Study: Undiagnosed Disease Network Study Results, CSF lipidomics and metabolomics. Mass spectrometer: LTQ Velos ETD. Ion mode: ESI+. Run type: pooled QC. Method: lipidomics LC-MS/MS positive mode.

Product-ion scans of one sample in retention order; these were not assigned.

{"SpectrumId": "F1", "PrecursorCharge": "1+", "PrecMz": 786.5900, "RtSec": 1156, "peakList": {"728.6086": 2, "727.4430": 3, "656.5674": 2, "186.0215": 9, "185.0025": 27, "184.0302": 100}}

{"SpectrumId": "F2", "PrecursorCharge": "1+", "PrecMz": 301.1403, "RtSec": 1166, "peakList": {"285.1073": 5, "283.2121": 22, "273.2908": 8, "255.2993": 5, "245.1986": 5, "244.2202": 5, "240.3010": 100, "227.2680": 5, "215.1761": 5, "177.1160": 5}}

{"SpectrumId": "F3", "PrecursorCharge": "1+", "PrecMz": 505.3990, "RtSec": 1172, "peakList": {"505.4036": 100, "497.1419": 40, "496.1901": 17, "488.3893": 40, "487.4085": 33, "469.3007": 7, "462.3893": 8, "447.3019": 20, "421.2186": 8, "411.8042": 11}}

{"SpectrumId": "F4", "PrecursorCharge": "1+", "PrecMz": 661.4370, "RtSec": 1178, "peakList": {"661.4386": 50, "605.3755": 100, "549.3129": 83, "493.2506": 24}}

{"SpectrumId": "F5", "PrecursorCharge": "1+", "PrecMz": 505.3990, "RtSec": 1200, "peakList": {"505.3931": 100, "496.9532": 78, "488.3903": 53, "487.4450": 68, "475.5147": 12, "469.2160": 10, "447.2216": 26, "445.4713": 23, "423.2756": 9, "420.9504": 12}}

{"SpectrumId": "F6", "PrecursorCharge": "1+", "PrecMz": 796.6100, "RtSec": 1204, "peakList": {"796.6205": 30, "737.4949": 2, "186.0210": 8, "185.0064": 23, "184.0360": 100}}

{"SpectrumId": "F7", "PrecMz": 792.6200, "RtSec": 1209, "peakList": {"773.5112": 2, "630.6219": 2, "628.5421": 3, "554.3582": 5, "479.3322": 8, "478.3293": 34, "262.2527": 26, "184.0734": 100, "125.0005": 2, "104.1068": 10}}

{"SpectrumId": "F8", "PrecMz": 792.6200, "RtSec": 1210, "peakList": {"774.5708": 35, "756.6085": 16, "734.5333": 100, "733.5441": 14, "664.0990": 61, "630.6592": 17, "612.5303": 36, "478.3809": 69, "262.2515": 16, "184.0700": 25}}

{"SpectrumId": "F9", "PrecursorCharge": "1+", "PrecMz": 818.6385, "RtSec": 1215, "peakList": {"782.6797": 6, "760.6482": 100, "759.5844": 16, "758.6807": 18, "677.1566": 6, "676.3162": 8, "504.3466": 12, "479.3817": 5, "478.2442": 13, "184.0768": 16}}

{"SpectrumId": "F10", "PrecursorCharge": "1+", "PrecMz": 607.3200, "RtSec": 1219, "peakList": {"551.2299": 44, "550.2407": 84, "495.1686": 30, "494.2047": 75, "336.1711": 41, "298.1031": 33, "297.0788": 34, "280.0933": 97, "279.1008": 100, "241.0261": 38}}

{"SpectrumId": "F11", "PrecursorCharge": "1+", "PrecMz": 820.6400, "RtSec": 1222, "peakList": {"803.6344": 3, "791.6699": 3, "783.6136": 22, "782.6157": 86, "762.6603": 65, "761.5997": 10, "651.6987": 3, "504.4776": 4, "184.0775": 100}}

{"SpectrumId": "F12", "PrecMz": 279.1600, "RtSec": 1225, "peakList": {"223.0464": 25, "215.1086": 10, "205.0695": 100, "167.0621": 4, "149.0103": 22}}

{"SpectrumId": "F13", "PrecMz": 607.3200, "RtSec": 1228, "peakList": {"607.3220": 100, "551.2590": 4, "495.1966": 4, "494.1942": 3, "336.1805": 5, "298.1286": 4, "281.1207": 11, "280.1178": 22, "279.1146": 21, "223.0524": 4}}

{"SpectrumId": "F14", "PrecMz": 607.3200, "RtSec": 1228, "peakList": {"551.1946": 100, "550.2523": 60, "494.1320": 44, "337.1051": 49, "336.1577": 75, "335.1449": 41, "297.0960": 29, "280.0493": 64, "279.0805": 68, "272.1408": 30}}

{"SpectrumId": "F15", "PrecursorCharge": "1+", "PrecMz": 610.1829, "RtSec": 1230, "peakList": {"415.0371": 9, "400.9849": 22, "355.0703": 100, "299.0619": 14, "285.0097": 31, "281.0512": 30, "266.9991": 25, "221.0844": 43, "149.0449": 20, "147.0657": 9}}

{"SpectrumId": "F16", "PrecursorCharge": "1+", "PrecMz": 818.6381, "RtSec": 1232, "peakList": {"782.7592": 15, "760.5912": 100, "759.5326": 30, "677.0583": 65, "675.9641": 46, "526.5072": 13, "505.4171": 15, "504.3179": 62, "478.3633": 15, "183.9807": 63}}

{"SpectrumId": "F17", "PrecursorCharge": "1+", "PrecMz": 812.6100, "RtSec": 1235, "peakList": {"186.0571": 10, "185.0524": 27, "184.0220": 100}}

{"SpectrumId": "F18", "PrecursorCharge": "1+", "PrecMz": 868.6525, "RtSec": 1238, "peakList": {"833.7798": 2, "810.6323": 100, "809.5510": 4, "808.6153": 14, "783.6333": 5, "586.3818": 3, "526.2917": 8, "504.3856": 4}}

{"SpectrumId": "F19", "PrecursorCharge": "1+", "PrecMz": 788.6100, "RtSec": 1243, "peakList": {"730.7699": 4, "729.7626": 4, "186.0138": 9, "185.0086": 26, "184.0450": 100}}

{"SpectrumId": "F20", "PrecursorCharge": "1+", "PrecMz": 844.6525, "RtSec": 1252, "peakList": {"815.4903": 2, "809.6794": 7, "808.6919": 14, "786.5842": 100, "785.5827": 10, "506.4768": 9, "502.3804": 22}}

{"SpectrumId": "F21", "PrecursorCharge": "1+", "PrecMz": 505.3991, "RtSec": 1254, "peakList": {"502.3716": 9, "497.1022": 39, "494.2203": 6, "488.4202": 30, "487.5330": 41, "449.3489": 7, "448.2848": 6, "447.3041": 100, "429.4724": 5, "282.0160": 5}}

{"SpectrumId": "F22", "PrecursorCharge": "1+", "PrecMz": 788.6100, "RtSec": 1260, "peakList": {"186.0574": 9, "185.0274": 29, "184.0459": 100}}

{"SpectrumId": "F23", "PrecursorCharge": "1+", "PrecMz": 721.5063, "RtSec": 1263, "peakList": {"703.5232": 23, "685.5755": 15, "663.2715": 40, "661.3747": 16, "597.5125": 11, "596.7390": 10, "574.5497": 15, "186.1109": 10, "185.1005": 13, "184.0571": 100}}

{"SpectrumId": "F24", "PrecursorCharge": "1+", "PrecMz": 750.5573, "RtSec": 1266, "peakList": {"186.0778": 8, "185.0770": 22, "184.0734": 100, "146.9821": 2, "124.9995": 3}}

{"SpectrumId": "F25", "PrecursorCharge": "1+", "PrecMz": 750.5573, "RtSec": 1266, "peakList": {"732.4997": 4, "692.0957": 4, "664.5485": 8, "663.4655": 28, "626.5468": 22, "625.4944": 11, "449.3665": 4, "186.1217": 10, "185.0628": 25, "184.0241": 100}}

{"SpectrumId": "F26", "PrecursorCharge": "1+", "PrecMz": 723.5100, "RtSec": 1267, "peakList": {"706.5464": 26, "705.6611": 20, "665.4892": 5, "664.5270": 100, "663.6475": 52, "662.8825": 7, "608.4735": 6, "607.1430": 10, "599.5083": 21, "577.9857": 6}}

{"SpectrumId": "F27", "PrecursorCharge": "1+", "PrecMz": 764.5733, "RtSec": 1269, "peakList": {"184.0736": 4, "102.1275": 100}}

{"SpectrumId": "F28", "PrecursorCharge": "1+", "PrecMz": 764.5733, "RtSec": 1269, "peakList": {"748.6807": 21, "747.3251": 30, "746.5693": 94, "745.5249": 38, "735.2020": 25, "706.5681": 23, "705.7137": 28, "663.4758": 100, "482.3888": 22, "184.0350": 54}}

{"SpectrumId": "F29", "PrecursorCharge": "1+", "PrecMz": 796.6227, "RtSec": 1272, "peakList": {"737.5577": 40, "613.5847": 7, "184.0352": 100}}

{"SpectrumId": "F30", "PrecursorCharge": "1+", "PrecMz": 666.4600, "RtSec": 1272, "peakList": {"610.4013": 20, "554.3385": 71, "553.3356": 42, "552.3304": 7, "498.2753": 100, "497.2727": 93, "496.2691": 32, "442.2136": 10, "441.2103": 15, "440.2059": 10}}

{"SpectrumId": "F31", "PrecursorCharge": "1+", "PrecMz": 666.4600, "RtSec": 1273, "peakList": {"611.0759": 3, "610.3757": 100, "609.5841": 44, "608.6830": 5, "554.3445": 12, "553.3425": 8, "552.4176": 2}}

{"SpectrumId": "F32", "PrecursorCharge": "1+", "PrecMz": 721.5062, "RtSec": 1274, "peakList": {"704.3298": 13, "703.5657": 6, "686.3049": 5, "617.1886": 5, "479.4343": 5, "465.3181": 6, "422.3209": 6, "255.2766": 6, "185.0397": 14, "184.0152": 100}}

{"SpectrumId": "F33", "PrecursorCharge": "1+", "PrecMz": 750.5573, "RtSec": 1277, "peakList": {"733.6523": 14, "732.6207": 26, "721.9902": 13, "692.6436": 13, "691.5554": 100, "690.1318": 12, "663.4124": 13, "626.6180": 18, "625.6685": 20, "184.1215": 19}}

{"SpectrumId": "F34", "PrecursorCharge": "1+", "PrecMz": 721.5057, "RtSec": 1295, "peakList": {"185.0771": 11, "184.0735": 100, "124.9995": 3}}

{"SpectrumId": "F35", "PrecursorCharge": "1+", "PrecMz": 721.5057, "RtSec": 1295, "peakList": {"704.5935": 12, "703.6155": 24, "702.8958": 7, "685.5809": 25, "683.2954": 5, "663.0219": 9, "661.2504": 18, "636.4891": 36, "185.0143": 12, "184.0040": 100}}

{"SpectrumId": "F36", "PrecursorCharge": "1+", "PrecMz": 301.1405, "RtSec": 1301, "peakList": {"301.1367": 100, "284.2908": 1, "283.2781": 5, "255.2706": 1, "245.2249": 2, "244.1704": 1, "241.1037": 2, "240.2822": 12, "177.1904": 1, "169.0277": 1}}

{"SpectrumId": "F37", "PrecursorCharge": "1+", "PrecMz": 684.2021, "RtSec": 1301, "peakList": {"429.0893": 34, "400.9855": 16, "359.0290": 51, "355.0708": 57, "341.0184": 100, "285.0101": 13, "281.0516": 18, "225.0435": 20, "221.0849": 42, "149.0452": 23}}

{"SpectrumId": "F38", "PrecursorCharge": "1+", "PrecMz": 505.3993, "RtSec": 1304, "peakList": {"499.5023": 13, "497.4857": 16, "496.8077": 64, "488.3765": 89, "487.4492": 100, "459.3757": 13, "447.4128": 94, "421.0793": 17, "385.3739": 18, "375.2223": 14}}

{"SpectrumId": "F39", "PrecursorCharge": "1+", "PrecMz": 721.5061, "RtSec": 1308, "peakList": {"607.6888": 7, "371.3662": 6, "350.3078": 6, "347.0528": 7, "199.9152": 7, "184.0734": 100, "159.0142": 6, "146.9814": 10, "106.0350": 6, "90.0825": 6}}

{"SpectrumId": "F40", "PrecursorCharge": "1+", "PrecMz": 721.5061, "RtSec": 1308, "peakList": {"704.3661": 55, "703.4654": 100, "685.5060": 35, "663.3293": 66, "661.3157": 96, "636.1644": 89, "597.4927": 30, "575.4951": 29, "465.2608": 25, "184.0505": 85}}

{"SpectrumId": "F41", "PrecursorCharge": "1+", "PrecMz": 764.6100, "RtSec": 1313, "peakList": {"186.0001": 10, "185.0217": 27, "184.0129": 100}}

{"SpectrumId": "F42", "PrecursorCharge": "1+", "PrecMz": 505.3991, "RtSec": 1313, "peakList": {"457.1622": 19, "447.2855": 100, "438.8754": 23, "359.3308": 21, "313.2704": 20, "204.1227": 19, "170.9162": 21, "165.0055": 20, "99.9855": 20, "92.0281": 21}}

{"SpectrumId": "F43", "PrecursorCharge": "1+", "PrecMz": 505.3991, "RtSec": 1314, "peakList": {"497.0236": 72, "488.3058": 73, "487.3990": 62, "477.5407": 15, "449.5317": 20, "447.3069": 100, "446.4071": 22, "445.3824": 16, "444.7714": 16, "294.3594": 27}}

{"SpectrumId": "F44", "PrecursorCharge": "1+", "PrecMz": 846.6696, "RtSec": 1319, "peakList": {"846.6641": 31, "828.6939": 5, "811.5998": 9, "810.5776": 18, "788.6158": 100, "787.6511": 14, "506.3024": 18, "504.2778": 42, "283.2670": 11, "184.0847": 15}}

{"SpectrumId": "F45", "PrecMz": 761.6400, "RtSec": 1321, "peakList": {"743.6666": 9, "742.6965": 12, "186.1423": 5, "185.0513": 21, "184.0581": 100}}

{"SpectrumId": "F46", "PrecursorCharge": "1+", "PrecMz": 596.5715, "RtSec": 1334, "peakList": {"589.2735": 100, "552.7839": 89, "530.5691": 92, "458.3036": 76, "108.0737": 85}}

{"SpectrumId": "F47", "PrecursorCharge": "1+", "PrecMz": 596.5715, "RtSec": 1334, "peakList": {"579.4086": 100, "578.5109": 23, "577.3692": 16, "552.3653": 9, "538.3956": 35, "537.4693": 23, "536.4290": 19, "522.9240": 12, "355.4119": 10, "283.3233": 11}}

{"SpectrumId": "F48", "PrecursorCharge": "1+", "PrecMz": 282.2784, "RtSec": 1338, "peakList": {"265.2189": 100, "264.3117": 9, "247.2273": 55, "212.1639": 5, "208.0876": 4, "207.1201": 4, "165.1953": 4, "156.0981": 5, "135.0816": 4, "128.1291": 4}}

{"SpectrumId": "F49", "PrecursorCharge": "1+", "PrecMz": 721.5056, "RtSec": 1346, "peakList": {"717.8362": 33, "596.9581": 26, "587.5468": 28, "552.0808": 24, "547.4408": 23, "184.0726": 100, "167.0938": 23, "116.0300": 25, "101.8931": 23}}

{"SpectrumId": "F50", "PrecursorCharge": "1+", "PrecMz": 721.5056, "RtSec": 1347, "peakList": {"704.6419": 63, "703.8545": 74, "703.1295": 80, "685.4533": 80, "665.3361": 40, "663.5516": 56, "661.5298": 100, "658.4272": 36, "636.2712": 57, "465.3943": 37}}

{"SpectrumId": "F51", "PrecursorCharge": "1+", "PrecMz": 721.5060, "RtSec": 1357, "peakList": {"667.4936": 26, "597.5986": 24, "596.5933": 40, "530.0758": 22, "479.8354": 19, "210.8747": 22, "208.1079": 89, "194.0928": 32, "184.0736": 100, "114.0661": 43}}

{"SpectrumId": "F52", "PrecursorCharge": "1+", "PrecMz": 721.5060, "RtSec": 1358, "peakList": {"704.7469": 30, "704.0000": 100, "703.1526": 23, "685.6436": 37, "663.4200": 24, "661.4840": 47, "636.4058": 19, "597.6711": 19, "596.7300": 23, "208.1681": 27}}

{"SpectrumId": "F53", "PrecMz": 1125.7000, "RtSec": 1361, "peakList": {"1108.7974": 5, "1067.6492": 46, "1065.9407": 8, "1040.6887": 7, "1011.5961": 100, "955.5733": 91, "899.5635": 37, "841.5201": 9, "772.6088": 14, "771.6211": 11}}

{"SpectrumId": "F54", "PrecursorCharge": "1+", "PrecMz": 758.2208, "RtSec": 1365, "peakList": {"415.0371": 50, "359.0289": 35, "355.0704": 39, "341.0180": 68, "299.0620": 47, "281.0514": 100, "225.0433": 21, "221.0846": 44, "149.0451": 47, "147.0658": 23}}

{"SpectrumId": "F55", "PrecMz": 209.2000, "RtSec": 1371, "peakList": {"191.0132": 68, "182.1628": 36, "173.0458": 2, "167.0125": 44, "153.1891": 4, "152.1947": 4, "148.9877": 100, "139.1307": 23, "100.0899": 13}}

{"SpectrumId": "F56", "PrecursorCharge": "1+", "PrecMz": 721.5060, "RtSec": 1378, "peakList": {"667.4789": 95, "366.0912": 63, "184.0733": 100, "133.1296": 56, "95.9782": 47}}

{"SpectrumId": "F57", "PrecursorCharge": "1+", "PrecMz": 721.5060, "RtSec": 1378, "peakList": {"712.7855": 31, "704.5126": 66, "703.6226": 95, "702.7854": 40, "685.5192": 72, "665.5979": 31, "663.6773": 100, "661.3625": 54, "636.1821": 76, "469.3658": 30}}

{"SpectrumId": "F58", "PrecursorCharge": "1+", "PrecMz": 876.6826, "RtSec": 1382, "peakList": {"859.6744": 2, "858.7652": 2, "840.6022": 3, "818.7128": 2, "817.5534": 2, "693.6831": 5, "693.0117": 2, "590.5388": 4, "311.2997": 2, "184.0300": 100}}

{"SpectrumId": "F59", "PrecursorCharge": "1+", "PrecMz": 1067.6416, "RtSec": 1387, "peakList": {"1011.5811": 17, "955.5190": 89, "899.4570": 100, "843.3941": 83, "787.3314": 20, "611.7266": 2}}

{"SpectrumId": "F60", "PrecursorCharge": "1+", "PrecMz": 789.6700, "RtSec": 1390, "peakList": {"771.6992": 22, "733.2784": 8, "186.0397": 9, "185.0133": 24, "184.0660": 100}}

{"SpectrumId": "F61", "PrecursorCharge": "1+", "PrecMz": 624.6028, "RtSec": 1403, "peakList": {"615.0905": 42, "607.5494": 46, "606.5291": 68, "588.6000": 100, "567.6921": 28, "566.6030": 69, "564.4560": 44, "512.3702": 35, "384.1124": 33, "313.2547": 32}}

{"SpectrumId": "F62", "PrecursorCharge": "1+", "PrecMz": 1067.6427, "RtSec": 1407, "peakList": {"1011.5809": 12, "955.5186": 100, "899.4564": 21, "843.3939": 4}}

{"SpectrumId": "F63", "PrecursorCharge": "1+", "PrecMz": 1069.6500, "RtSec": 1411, "peakList": {"1069.6367": 2, "1013.5870": 15, "957.5255": 100, "956.5225": 25, "901.4625": 21, "900.4601": 8, "845.4014": 3}}

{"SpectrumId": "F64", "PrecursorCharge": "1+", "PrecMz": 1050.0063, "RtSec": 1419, "peakList": {"1031.6045": 36, "769.4781": 90, "766.4747": 82, "746.5009": 63, "705.4884": 79, "640.6069": 36, "607.5018": 41, "463.2250": 96, "443.2545": 65, "184.0738": 100}}

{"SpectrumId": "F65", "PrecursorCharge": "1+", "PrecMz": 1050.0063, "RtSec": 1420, "peakList": {"1032.7007": 34, "1031.6260": 50, "991.5236": 26, "990.6949": 22, "934.6495": 22, "933.5948": 35, "766.5804": 36, "705.5272": 100, "607.5031": 49, "344.3664": 41}}

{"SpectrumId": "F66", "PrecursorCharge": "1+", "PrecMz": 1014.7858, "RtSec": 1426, "peakList": {"761.5010": 32, "760.5103": 100, "759.4686": 34, "733.4688": 38, "732.4930": 83, "731.4930": 38, "402.1720": 17, "374.1250": 18, "310.2466": 37, "282.2375": 86}}

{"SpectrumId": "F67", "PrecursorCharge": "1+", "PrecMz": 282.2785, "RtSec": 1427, "peakList": {"265.2411": 100, "264.3058": 9, "247.2284": 62, "212.2524": 4, "208.1705": 3, "167.1755": 2, "156.2035": 3, "149.1709": 3, "125.1076": 2, "109.1312": 3}}

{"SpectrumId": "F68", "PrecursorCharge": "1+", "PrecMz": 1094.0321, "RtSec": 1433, "peakList": {"1035.7549": 100, "983.5200": 7, "672.9673": 6, "651.5269": 9, "650.5208": 16, "628.5295": 8, "465.4872": 7, "431.7003": 6, "349.4122": 6, "120.9664": 9}}

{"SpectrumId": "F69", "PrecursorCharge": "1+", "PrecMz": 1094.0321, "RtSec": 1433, "peakList": {"1075.9678": 8, "1074.7094": 3, "1036.7219": 5, "1035.7703": 100, "749.4994": 25, "748.5774": 21, "747.6467": 4, "651.5090": 9, "650.6598": 4, "466.5117": 6}}

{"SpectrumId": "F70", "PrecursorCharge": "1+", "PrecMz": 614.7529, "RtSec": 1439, "peakList": {"597.4810": 19, "415.2732": 8, "301.6848": 10, "239.2053": 100, "151.1112": 9, "138.1637": 18, "137.1053": 9}}

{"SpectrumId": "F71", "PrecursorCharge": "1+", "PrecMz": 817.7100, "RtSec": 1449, "peakList": {"799.7949": 27, "798.8510": 2, "186.0627": 9, "185.0351": 28, "184.0597": 100}}

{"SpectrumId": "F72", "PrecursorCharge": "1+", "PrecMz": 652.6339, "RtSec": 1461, "peakList": {"635.4505": 93, "634.6288": 100, "624.3737": 15, "594.7001": 26, "565.5850": 14, "517.9647": 22, "425.3938": 14, "368.3687": 19, "311.3872": 25, "297.2527": 44}}

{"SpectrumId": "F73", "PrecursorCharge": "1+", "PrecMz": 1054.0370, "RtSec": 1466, "peakList": {"1036.7092": 16, "1035.8284": 15, "995.8490": 8, "709.5743": 100, "708.5983": 59, "707.5823": 21, "611.6371": 13, "466.5092": 32, "465.4074": 20, "345.3986": 9}}

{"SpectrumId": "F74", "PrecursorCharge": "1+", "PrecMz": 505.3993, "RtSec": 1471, "peakList": {"497.3854": 32, "496.7671": 49, "488.2440": 79, "487.3569": 100, "470.2340": 13, "468.9492": 12, "448.3305": 12, "447.1542": 44, "445.2869": 29, "252.9666": 25}}

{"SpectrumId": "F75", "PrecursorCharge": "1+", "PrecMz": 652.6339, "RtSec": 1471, "peakList": {"635.4046": 88, "634.5359": 100, "617.5789": 9, "616.5994": 11, "596.4550": 11, "594.5715": 38, "593.4236": 14, "592.2877": 14, "567.2341": 14, "297.3174": 14}}

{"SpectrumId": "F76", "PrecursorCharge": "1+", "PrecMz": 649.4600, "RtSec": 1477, "peakList": {"649.4667": 100, "593.4039": 3, "592.4008": 5, "443.2993": 5, "442.2958": 17, "441.2927": 8, "404.2440": 2, "386.2329": 2, "348.1810": 5, "347.1778": 4}}

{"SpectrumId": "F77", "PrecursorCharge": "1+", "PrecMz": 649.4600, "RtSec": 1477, "peakList": {"593.4326": 5, "592.4453": 39, "591.6039": 7, "443.3148": 8, "442.3062": 100, "441.3450": 49, "386.3379": 9, "385.2736": 7, "348.2869": 4, "347.2546": 5}}

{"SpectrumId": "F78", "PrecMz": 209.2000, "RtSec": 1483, "peakList": {"190.9621": 99, "182.1754": 42, "167.8996": 2, "167.0310": 52, "153.1292": 10, "148.9896": 100, "139.1339": 30}}

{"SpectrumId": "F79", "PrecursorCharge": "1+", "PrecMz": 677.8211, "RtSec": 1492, "peakList": {"661.2706": 100, "659.6317": 38, "648.9739": 3, "647.6842": 3, "643.3915": 4, "642.7783": 75, "619.5004": 6, "617.4321": 5, "342.2840": 3, "341.2819": 38}}

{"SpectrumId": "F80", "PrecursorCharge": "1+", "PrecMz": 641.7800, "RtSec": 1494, "peakList": {"624.4968": 14, "623.6373": 18, "309.0107": 12, "267.2588": 100, "249.2839": 26, "153.1514": 11, "137.1505": 16}}

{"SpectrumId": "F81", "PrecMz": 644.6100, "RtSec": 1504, "peakList": {"541.0400": 17, "329.6578": 19, "316.1795": 14, "222.1344": 17, "208.2581": 17, "159.1615": 16, "133.0861": 100}}

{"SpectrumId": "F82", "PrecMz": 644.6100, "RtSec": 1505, "peakList": {"635.7590": 7, "627.5561": 100, "626.5899": 31, "609.6197": 6, "587.2785": 4, "585.5285": 7, "584.5908": 4, "559.3070": 5, "459.3008": 24, "417.3442": 5}}

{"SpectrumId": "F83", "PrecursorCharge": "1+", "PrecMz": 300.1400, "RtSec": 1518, "peakList": {"285.0875": 12, "284.0564": 22, "282.2780": 100, "259.3273": 15, "245.0510": 34, "243.7840": 25, "240.0246": 51, "225.2639": 13, "214.9800": 16, "178.1308": 15}}

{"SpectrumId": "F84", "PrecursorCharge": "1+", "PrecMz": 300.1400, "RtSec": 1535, "peakList": {"284.0872": 39, "283.1861": 100, "282.1738": 40, "245.2849": 45, "242.1850": 18, "239.9620": 64, "172.1491": 16, "169.1453": 20, "168.1014": 25, "113.1197": 19}}

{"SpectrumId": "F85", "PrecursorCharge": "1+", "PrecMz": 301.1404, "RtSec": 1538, "peakList": {"301.2483": 1, "301.2335": 1, "301.1996": 1, "301.1849": 1, "301.1453": 100, "300.9954": 1}}

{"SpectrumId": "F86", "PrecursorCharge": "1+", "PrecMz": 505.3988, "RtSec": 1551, "peakList": {"505.3990": 100, "497.0569": 48, "488.3600": 33, "487.4810": 56, "464.1283": 5, "463.3119": 11, "447.1479": 12, "445.5464": 9, "267.0594": 5, "253.0449": 35}}

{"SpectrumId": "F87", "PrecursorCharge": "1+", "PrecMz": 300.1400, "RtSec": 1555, "peakList": {"283.2180": 100, "282.3537": 71, "275.1367": 45, "272.1265": 19, "257.1176": 19, "214.0840": 29, "199.8616": 84, "171.1056": 26, "168.0683": 25, "123.1199": 21}}

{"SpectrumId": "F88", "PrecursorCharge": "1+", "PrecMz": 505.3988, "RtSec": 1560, "peakList": {"496.7661": 39, "488.3276": 92, "487.1842": 100, "461.0252": 17, "449.2189": 27, "447.2408": 48, "445.4305": 38, "269.0428": 22, "266.9718": 17, "252.9726": 74}}

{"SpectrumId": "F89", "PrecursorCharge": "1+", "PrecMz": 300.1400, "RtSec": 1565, "peakList": {"282.2553": 100, "268.3166": 9, "245.0787": 97, "217.2157": 59, "216.2746": 29, "188.9942": 38, "168.0512": 18, "152.1308": 19, "80.9898": 18}}

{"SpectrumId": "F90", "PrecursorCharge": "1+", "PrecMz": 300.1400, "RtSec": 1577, "peakList": {"283.9510": 22, "283.3148": 100, "282.2171": 75, "254.3197": 20, "245.0994": 42, "243.2933": 60, "240.1790": 36, "225.0215": 59, "223.1899": 38, "214.8481": 37}}

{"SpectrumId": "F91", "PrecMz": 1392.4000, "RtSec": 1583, "peakList": {"1383.7312": 33, "1375.0359": 100, "1374.1526": 73, "1356.0568": 41, "1343.8950": 48, "1334.2188": 65, "1332.2999": 34, "1307.5868": 34, "1269.8389": 42, "1258.9987": 31}}

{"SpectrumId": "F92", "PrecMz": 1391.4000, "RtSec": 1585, "peakList": {"1374.8424": 19, "1373.9398": 78, "1373.0082": 54, "1371.9689": 27, "1355.6105": 34, "1333.7190": 26, "1330.5497": 15, "1326.0546": 100, "1314.0685": 16, "1296.0228": 34}}

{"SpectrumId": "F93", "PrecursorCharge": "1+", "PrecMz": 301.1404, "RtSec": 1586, "peakList": {"284.3339": 18, "283.2830": 7, "253.2858": 6, "245.1734": 15, "240.2100": 100, "170.9395": 13}}

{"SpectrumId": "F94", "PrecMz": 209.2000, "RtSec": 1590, "peakList": {"191.0652": 80, "181.0876": 4, "167.0288": 48, "166.1441": 2, "153.0865": 5, "149.0034": 100, "139.1529": 17, "100.1280": 5}}

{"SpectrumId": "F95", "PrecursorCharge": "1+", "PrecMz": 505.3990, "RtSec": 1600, "peakList": {"505.3915": 100, "496.9130": 25, "488.3524": 36, "487.4453": 33, "447.3635": 16, "445.4533": 15, "417.0905": 21, "283.0997": 10, "280.9842": 12, "253.0348": 34}}

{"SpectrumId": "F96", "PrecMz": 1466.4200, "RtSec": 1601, "peakList": {"1458.0408": 55, "1451.2931": 52, "1450.1610": 60, "1448.1835": 100, "1429.9972": 63, "1423.8071": 85, "1416.8813": 76, "1402.2368": 65, "1319.2100": 49, "1252.0850": 58}}

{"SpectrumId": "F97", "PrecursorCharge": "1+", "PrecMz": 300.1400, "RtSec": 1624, "peakList": {"283.2020": 80, "282.3069": 100, "257.0144": 35, "253.9041": 26, "245.1332": 62, "240.1559": 85, "200.1087": 14, "178.2084": 50, "168.1572": 17, "137.1562": 14}}

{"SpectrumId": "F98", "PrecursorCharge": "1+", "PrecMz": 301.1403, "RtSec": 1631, "peakList": {"284.2650": 50, "283.1884": 54, "282.3090": 53, "255.3173": 76, "245.1786": 100, "227.0959": 20, "223.2351": 47, "167.0145": 17}}

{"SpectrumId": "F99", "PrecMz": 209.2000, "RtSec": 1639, "peakList": {"191.0562": 83, "182.1499": 26, "166.9928": 52, "153.1522": 6, "149.0548": 100, "139.1360": 20}}

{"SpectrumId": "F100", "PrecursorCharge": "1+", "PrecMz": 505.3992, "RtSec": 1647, "peakList": {"496.7355": 42, "488.3493": 98, "487.3499": 45, "469.2708": 11, "447.2538": 12, "445.4056": 13, "321.1520": 11, "283.0059": 12, "269.0930": 15, "253.1443": 100}}

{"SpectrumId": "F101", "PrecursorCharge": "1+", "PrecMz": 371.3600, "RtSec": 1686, "peakList": {"289.3090": 56, "288.2538": 63, "274.2722": 62, "260.2404": 74, "259.2234": 78, "258.1942": 67, "245.2188": 65, "244.2039": 100, "204.1634": 53, "162.1023": 52}}

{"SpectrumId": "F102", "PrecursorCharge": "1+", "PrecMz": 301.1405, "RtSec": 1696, "peakList": {"283.2043": 18, "273.2589": 6, "245.2453": 22, "241.1245": 16, "240.2916": 100, "226.1918": 5, "161.1002": 5, "130.1696": 5, "123.0853": 5}}

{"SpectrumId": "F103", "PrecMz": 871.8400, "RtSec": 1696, "peakList": {"586.5723": 34, "585.5692": 29, "584.5578": 100, "583.5542": 79, "582.5515": 22, "264.2688": 2, "253.2537": 2, "95.0853": 3}}

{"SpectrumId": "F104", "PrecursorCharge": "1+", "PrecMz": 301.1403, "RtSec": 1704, "peakList": {"301.1379": 100, "283.2657": 4, "245.1434": 5, "240.2807": 20, "217.1737": 5, "205.1829": 4, "203.2139": 4, "189.2285": 7, "161.1395": 4, "149.0742": 4}}

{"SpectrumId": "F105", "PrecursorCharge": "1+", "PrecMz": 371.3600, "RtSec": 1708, "peakList": {"289.2378": 55, "260.2770": 63, "259.2105": 55, "258.2234": 56, "245.2030": 61, "244.2255": 100, "234.2144": 65, "162.1015": 70, "136.1337": 53, "135.0944": 55}}

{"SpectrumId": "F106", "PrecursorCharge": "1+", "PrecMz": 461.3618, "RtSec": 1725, "peakList": {"321.1646": 32, "307.1421": 38, "303.0608": 87, "289.0923": 100, "155.1101": 61, "148.9952": 12, "141.0850": 90, "99.0886": 45, "85.0955": 40, "83.0586": 9}}

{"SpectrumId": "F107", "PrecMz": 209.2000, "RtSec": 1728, "peakList": {"191.0750": 89, "182.1553": 37, "166.9763": 69, "153.1964": 2, "148.9946": 100, "139.1830": 28, "100.1275": 9, "69.0704": 2}}

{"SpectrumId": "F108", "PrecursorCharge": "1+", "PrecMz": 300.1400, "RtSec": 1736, "peakList": {"283.1134": 100, "257.2243": 30, "242.2966": 12, "240.1596": 17, "232.2323": 14, "230.2745": 15, "222.0602": 13, "199.1112": 12, "190.2058": 22, "179.1744": 19}}

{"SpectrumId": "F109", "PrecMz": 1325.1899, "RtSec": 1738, "peakList": {"1308.4377": 25, "1307.2865": 52, "1295.1105": 100, "1288.5364": 18, "1281.6810": 88, "1275.5122": 22, "1265.4869": 42, "1182.5643": 37, "674.5977": 55, "673.6140": 98}}

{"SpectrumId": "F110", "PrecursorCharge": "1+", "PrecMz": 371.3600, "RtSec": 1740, "peakList": {"371.3651": 53, "288.2664": 45, "274.2424": 43, "260.2071": 56, "259.2308": 45, "258.2084": 56, "245.2319": 50, "244.2008": 100, "234.2034": 42, "162.1465": 43}}

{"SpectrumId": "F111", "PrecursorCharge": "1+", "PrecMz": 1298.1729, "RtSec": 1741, "peakList": {"1282.0286": 31, "1280.9933": 30, "1279.9907": 49, "1278.8875": 100, "1251.0355": 14, "1248.8513": 35, "1236.7571": 11, "673.6099": 21}}

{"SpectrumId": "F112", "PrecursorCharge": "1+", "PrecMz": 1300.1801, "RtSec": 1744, "peakList": {"1292.6184": 25, "1283.0889": 53, "1281.9526": 38, "1281.0995": 100, "1270.0356": 28, "1269.0914": 19, "1264.7616": 26, "1254.1272": 24, "1250.9858": 43, "931.9119": 26}}

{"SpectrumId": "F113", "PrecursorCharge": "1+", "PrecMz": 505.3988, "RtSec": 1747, "peakList": {"497.4903": 46, "496.8382": 88, "488.4389": 50, "487.4345": 100, "469.1865": 15, "446.8325": 58, "445.3734": 48, "437.1898": 17, "375.0774": 15, "252.9908": 50}}

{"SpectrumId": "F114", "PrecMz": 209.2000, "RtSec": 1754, "peakList": {"190.9584": 84, "182.2291": 44, "167.1028": 41, "148.9669": 100, "139.1596": 31}}

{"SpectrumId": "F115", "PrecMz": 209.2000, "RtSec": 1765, "peakList": {"192.1211": 3, "191.0086": 91, "182.2096": 44, "167.1260": 50, "166.1528": 5, "163.1420": 4, "152.0534": 3, "149.0702": 100, "139.1509": 25, "100.0964": 8}}

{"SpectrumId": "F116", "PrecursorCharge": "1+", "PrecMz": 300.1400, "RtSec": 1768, "peakList": {"283.3409": 99, "282.2521": 48, "245.0734": 46, "242.2506": 36, "241.0131": 24, "240.1729": 100, "168.0417": 14, "153.1124": 15, "137.0919": 24, "91.1087": 14}}

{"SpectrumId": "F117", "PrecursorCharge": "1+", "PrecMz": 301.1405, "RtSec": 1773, "peakList": {"301.2475": 1, "301.2341": 1, "301.2003": 1, "301.1866": 1, "301.1451": 100}}

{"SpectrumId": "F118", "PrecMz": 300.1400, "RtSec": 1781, "peakList": {"285.0417": 23, "283.3115": 100, "282.3115": 27, "245.1962": 19, "244.2784": 25, "242.8692": 23, "237.0355": 13, "195.1803": 20, "171.0165": 14, "123.1187": 18}}
